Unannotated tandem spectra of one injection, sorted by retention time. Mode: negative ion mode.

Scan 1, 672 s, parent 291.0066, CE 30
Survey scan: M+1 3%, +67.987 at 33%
126.9997 | 100%
127.0360 | 4%
141.0154 | 45%
232.9237 | 4%

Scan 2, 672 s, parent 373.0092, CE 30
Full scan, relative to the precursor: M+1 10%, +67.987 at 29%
126.9997 | 100%
141.0154 | 65%
209.0025 | 5%
331.2654 | 13%

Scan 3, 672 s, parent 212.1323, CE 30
92.0490 | 30%
134.0267 | 4%
136.0422 | 20%
141.0000 | 27%
146.0959 | 41%
148.1116 | 100%
156.0111 | 20%
212.1340 | 6%

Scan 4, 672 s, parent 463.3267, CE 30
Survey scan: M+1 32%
174.9913 | 6%
182.0081 | 4%
199.0641 | 4%
199.0816 | 6%
217.0018 | 100%
217.0383 | 6%
299.0044 | 4%
403.3067 | 20%

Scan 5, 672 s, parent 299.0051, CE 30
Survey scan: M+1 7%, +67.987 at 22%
174.9910 | 24%
184.0420 | 5%
185.0446 | 4%
217.0018 | 100%
217.0403 | 3%

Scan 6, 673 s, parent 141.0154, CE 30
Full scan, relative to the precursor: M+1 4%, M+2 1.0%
72.0313 | 89%
91.1990 | 100%
113.5094 | 87%
131.1992 | 95%

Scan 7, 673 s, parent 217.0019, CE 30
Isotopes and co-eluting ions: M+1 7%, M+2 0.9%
132.9806 | 3%
156.9423 | 3%
174.9911 | 100%
217.0019 | 70%

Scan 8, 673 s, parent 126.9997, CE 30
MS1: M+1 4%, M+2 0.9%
72.1395 | 100%

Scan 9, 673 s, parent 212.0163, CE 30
92.0490 | 28%
134.0266 | 5%
136.0421 | 25%
140.9999 | 32%
146.0960 | 46%
148.1116 | 100%
156.0109 | 22%

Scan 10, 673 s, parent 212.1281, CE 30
92.0490 | 31%
136.0422 | 30%
141.0001 | 32%
146.0960 | 49%
148.1116 | 100%
156.0111 | 20%

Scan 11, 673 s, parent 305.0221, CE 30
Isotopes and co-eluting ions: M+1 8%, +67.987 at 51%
141.0154 | 100%
141.0508 | 5%

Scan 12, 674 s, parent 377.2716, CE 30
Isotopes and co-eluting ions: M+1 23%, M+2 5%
82.9906 | 96%
84.8714 | 100%
294.7725 | 98%
306.8756 | 97%

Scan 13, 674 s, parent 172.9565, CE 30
154.9458 | 100%
172.9566 | 19%

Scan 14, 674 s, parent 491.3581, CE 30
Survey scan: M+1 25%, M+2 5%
140.0260 | 13%
176.9870 | 47%
203.0223 | 22%
347.0327 | 12%
391.2323 | 100%
409.2440 | 74%
441.2556 | 12%

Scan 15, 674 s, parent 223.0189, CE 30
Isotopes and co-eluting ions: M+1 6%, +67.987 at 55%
99.0045 | 4%
141.0154 | 100%
141.0499 | 4%

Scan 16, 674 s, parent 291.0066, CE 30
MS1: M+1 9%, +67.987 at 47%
126.9997 | 100%
141.0154 | 45%
232.9229 | 5%

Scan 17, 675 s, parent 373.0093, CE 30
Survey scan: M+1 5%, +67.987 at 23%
126.9997 | 100%
127.0359 | 4%
141.0154 | 77%
141.0515 | 5%
209.0030 | 6%
331.2667 | 10%

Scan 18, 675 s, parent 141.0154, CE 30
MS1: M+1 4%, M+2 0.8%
75.7600 | 83%
85.1927 | 83%
91.0848 | 85%
92.2523 | 78%
111.0246 | 100%

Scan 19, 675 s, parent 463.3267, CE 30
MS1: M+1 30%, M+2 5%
174.9910 | 6%
199.0612 | 6%
199.0798 | 15%
217.0021 | 100%
217.0387 | 19%
299.0064 | 6%
304.2111 | 6%
389.0005 | 5%
403.3056 | 18%

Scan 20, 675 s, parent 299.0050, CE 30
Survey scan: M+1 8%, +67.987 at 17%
174.9912 | 23%
184.0421 | 3%
185.0439 | 4%
217.0019 | 100%

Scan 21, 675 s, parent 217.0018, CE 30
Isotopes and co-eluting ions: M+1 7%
132.9802 | 5%
156.9420 | 3%
174.9910 | 100%
217.0018 | 77%

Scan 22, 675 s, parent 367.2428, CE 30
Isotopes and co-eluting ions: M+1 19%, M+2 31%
72.9288 | 5%
86.0769 | 5%
110.8439 | 5%
149.1556 | 5%
174.9908 | 21%
202.9865 | 100%
203.0212 | 8%
205.8717 | 5%
217.0009 | 70%
217.0384 | 7%
304.2000 | 6%

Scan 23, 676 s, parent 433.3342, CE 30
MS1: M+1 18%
118.9678 | 48%
199.9575 | 100%
232.3549 | 28%
242.1632 | 29%

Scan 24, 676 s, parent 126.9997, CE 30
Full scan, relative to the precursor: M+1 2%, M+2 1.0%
71.8140 | 93%
82.6099 | 100%
87.8277 | 92%

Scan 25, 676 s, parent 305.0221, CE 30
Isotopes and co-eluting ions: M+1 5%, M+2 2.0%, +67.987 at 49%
141.0154 | 100%
141.0503 | 6%

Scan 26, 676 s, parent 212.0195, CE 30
92.0490 | 29%
134.0262 | 6%
136.0422 | 24%
141.0000 | 33%
146.0959 | 49%
148.1116 | 100%
156.0110 | 21%

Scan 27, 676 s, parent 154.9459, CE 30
72.9916 | 25%
73.0279 | 3%
106.0883 | 1%
126.0637 | 1%
146.9550 | 1%
154.9459 | 100%

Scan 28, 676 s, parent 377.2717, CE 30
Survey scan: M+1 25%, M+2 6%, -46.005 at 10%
75.0289 | 96%
201.1835 | 100%
303.2925 | 75%
356.3939 | 74%

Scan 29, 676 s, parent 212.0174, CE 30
92.0490 | 33%
134.0265 | 6%
136.0422 | 23%
141.0000 | 31%
146.0959 | 51%
148.1116 | 100%
156.0110 | 23%

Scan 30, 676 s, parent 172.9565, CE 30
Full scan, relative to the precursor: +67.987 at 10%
154.9458 | 100%
172.9565 | 21%

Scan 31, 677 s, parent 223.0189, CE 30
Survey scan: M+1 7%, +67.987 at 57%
99.0047 | 4%
141.0154 | 100%
196.9016 | 3%

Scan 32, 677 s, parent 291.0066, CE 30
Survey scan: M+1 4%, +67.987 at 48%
126.9997 | 100%
141.0154 | 43%

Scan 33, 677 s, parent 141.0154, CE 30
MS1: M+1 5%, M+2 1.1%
72.6976 | 86%
82.4054 | 91%
89.3285 | 100%
105.1778 | 86%
118.8665 | 94%

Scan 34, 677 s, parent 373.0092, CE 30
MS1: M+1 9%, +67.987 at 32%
126.9997 | 100%
127.0363 | 5%
141.0154 | 71%
209.0038 | 4%
331.2666 | 8%

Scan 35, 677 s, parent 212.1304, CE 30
92.0490 | 30%
134.0264 | 6%
136.0423 | 23%
140.9999 | 36%
146.0959 | 47%
148.1116 | 100%
156.0112 | 21%

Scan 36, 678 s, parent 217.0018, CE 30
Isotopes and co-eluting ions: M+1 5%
132.9801 | 6%
174.9911 | 100%
217.0019 | 74%

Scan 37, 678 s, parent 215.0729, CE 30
93.0521 | 2%
147.0995 | 5%
149.1152 | 12%
154.9459 | 47%
172.9567 | 7%
196.9933 | 6%
197.1944 | 4%
215.0726 | 100%

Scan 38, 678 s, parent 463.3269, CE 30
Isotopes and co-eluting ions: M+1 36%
78.0160 | 4%
148.8619 | 4%
174.9914 | 7%
203.0240 | 7%
217.0018 | 100%
217.0376 | 11%
218.8227 | 5%
403.3072 | 24%

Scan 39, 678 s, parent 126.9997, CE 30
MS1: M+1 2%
70.8975 | 98%
83.8786 | 100%
123.0837 | 99%

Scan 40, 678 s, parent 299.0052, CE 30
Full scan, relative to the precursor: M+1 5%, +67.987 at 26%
174.9911 | 24%
184.0426 | 5%
185.0449 | 4%
217.0019 | 100%

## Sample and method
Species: Homo sapiens
Instrument: Thermo Q Exactive Plus Orbitrap
Method: CSH, negative mode
Time: time point 18
Material: jejunum lumen supernatant
Run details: factor: Time point 18
Study: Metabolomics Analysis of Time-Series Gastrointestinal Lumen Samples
